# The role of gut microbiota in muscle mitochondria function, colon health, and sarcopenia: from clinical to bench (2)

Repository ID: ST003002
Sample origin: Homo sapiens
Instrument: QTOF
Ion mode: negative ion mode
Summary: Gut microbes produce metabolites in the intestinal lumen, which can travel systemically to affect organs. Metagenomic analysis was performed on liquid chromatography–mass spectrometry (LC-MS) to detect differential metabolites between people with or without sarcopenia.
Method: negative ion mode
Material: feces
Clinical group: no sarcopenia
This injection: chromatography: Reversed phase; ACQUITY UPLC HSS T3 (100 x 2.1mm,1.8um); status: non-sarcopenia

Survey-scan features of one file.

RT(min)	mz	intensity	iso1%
7.76	364.938	3.7e2	-
7.76	499.272	2.8e2	-
7.76	499.916	3.2e2	-
7.76	119.947	3.0e2	-
7.76	529.866	2.9e2	-
7.77	556.349	3.1e2	-
7.78	496.301	6.7e2	-
7.78	469.258	4.1e2	-
7.79	493.356	1.2e3	44
7.79	447.311	9.6e2	29
7.79	423.229	9.4e2	-
7.79	198.907	4.4e2	-
7.79	510.306	4.0e2	-
7.79	194.928	3.8e2	-
7.79	548.094	3.1e2	-
7.79	550.092	3.1e2	-
7.80	539.303	9.0e2	47
7.80	483.288	4.7e2	-
7.80	311.222	3.9e2	-
7.80	472.230	3.4e2	-
7.80	496.332	2.7e2	-
7.82	537.338	3.2e2	-
7.83	451.305	3.2e2	-
7.84	497.294	4.1e2	-
7.84	770.861	3.1e2	-
7.85	97.932	3.7e2	-
7.86	173.013	4.5e2	-
7.86	449.289	3.8e2	-
7.86	579.330	2.9e2	-
7.87	452.264	9.9e2	-
7.87	480.275	3.5e2	-
7.88	119.947	3.1e2	-
7.88	279.767	2.7e2	-
7.89	141.017	9.2e2	-
7.89	417.263	9.1e2	-
7.89	211.000	3.2e2	-
7.90	331.191	6.6e2	-
7.90	493.305	3.4e2	-
7.90	171.104	3.2e2	-
7.91	197.906	7.7e2	-
7.91	484.301	7.3e2	-
7.91	501.320	6.2e2	-
7.91	421.258	2.5e2	-
7.92	270.974	4.0e2	-
7.93	315.253	8.2e2	-
7.94	211.946	4.5e2	-
7.95	227.165	1.2e3	-
7.96	201.025	5.7e2	-
7.96	172.884	4.3e2	-
7.96	551.304	4.7e2	-
7.96	197.962	3.7e2	-
7.96	493.314	3.4e2	-
7.97	515.336	5.3e2	-
7.99	471.310	8.2e2	-
7.99	538.186	4.4e2	-
7.99	241.216	3.9e2	-
7.99	499.915	2.8e2	-
8.00	523.238	5.6e2	-
8.00	634.888	3.3e2	-
8.00	519.329	3.1e2	-
8.00	451.305	1.2e3	36
8.00	255.197	2.5e2	-
8.01	450.261	6.5e2	-
8.01	427.260	5.8e2	-
8.01	463.305	4.3e2	-
8.01	497.345	3.8e2	-
8.04	514.337	4.7e2	-
8.05	501.318	4.4e2	-
8.06	117.020	3.0e2	-
8.06	279.767	2.5e2	-
8.07	375.217	6.5e2	-
8.07	484.326	4.7e2	-
8.08	317.130	1.2e3	-
8.08	319.128	4.0e2	-
8.08	513.336	3.9e2	-
8.09	493.351	4.0e2	-
8.09	143.868	2.8e2	-
8.09	176.837	2.5e2	-
8.10	499.916	3.5e2	-
8.10	495.367	6.3e2	-
8.10	101.002	3.8e2	-
8.10	983.988	3.2e2	-
8.11	195.933	4.6e2	-
8.11	173.012	4.2e2	-
8.11	407.325	3.4e2	-
8.11	270.974	3.1e2	-
8.12	471.344	5.6e2	-
8.12	555.334	3.8e2	-
8.12	197.962	3.2e2	-
8.12	117.020	3.1e2	-
8.12	770.859	2.9e2	-
8.13	284.931	4.3e2	-
8.13	529.866	3.1e2	-
8.14	499.308	6.9e2	-
8.14	476.276	4.9e2	-
8.14	257.211	3.8e2	-
8.15	523.238	5.8e2	-
8.15	351.229	3.5e2	-
8.15	136.866	3.1e2	-
8.15	538.185	7.4e2	-
